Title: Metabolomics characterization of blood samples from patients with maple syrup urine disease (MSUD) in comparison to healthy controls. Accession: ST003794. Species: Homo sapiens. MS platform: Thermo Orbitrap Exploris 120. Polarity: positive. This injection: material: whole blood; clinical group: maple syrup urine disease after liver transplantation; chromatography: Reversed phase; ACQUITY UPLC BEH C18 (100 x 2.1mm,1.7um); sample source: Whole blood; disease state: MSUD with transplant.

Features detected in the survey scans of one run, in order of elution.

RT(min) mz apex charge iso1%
3.65 184.4855 2.9e5 - -
3.65 379.2433 2.7e5 - -
3.65 660.1336 2.6e5 - -
3.65 857.0692 2.5e5 - -
3.65 69.9937 2.5e5 - -
3.65 138.9954 2.5e5 - -
3.65 103.0505 2.4e5 - -
3.65 68.9935 2.3e5 - -
3.65 171.0057 2.3e5 - -
3.65 99.0125 2.2e5 - -
3.65 291.9276 2.0e5 - -
3.65 132.0321 2.0e5 - -
3.65 84.9597 1.8e5 - -
3.65 121.0153 1.7e5 - -
3.65 92.0064 1.6e5 - -
3.65 286.9063 1.6e5 - -
3.65 83.5171 1.5e5 - -
3.65 129.9792 1.5e5 - -
3.65 160.9835 1.4e5 - -
3.65 779.5192 1.4e6 - -
3.65 130.5218 1.3e6 - -
3.65 91.0277 1.0e6 - -
3.65 158.9861 9.4e5 - -
3.65 70.0126 9.1e5 - -
3.65 97.5146 9.0e5 - -
3.65 123.0490 8.5e5 - -
3.65 130.5334 7.8e5 - -
3.65 79.0178 6.6e5 - -
3.65 117.9597 6.1e5 - -
3.65 120.0257 6.1e5 - -
3.65 153.9934 5.7e5 - -
3.65 102.5327 5.6e5 - -
3.65 139.0180 5.5e5 - -
3.65 110.5207 5.4e5 - -
3.65 140.9618 4.8e5 - -
3.65 82.0223 4.5e5 - -
3.65 112.9670 4.5e5 - -
3.65 255.9442 3.5e5 - -
3.65 133.9748 2.8e5 - -
3.65 103.0321 2.7e5 - -
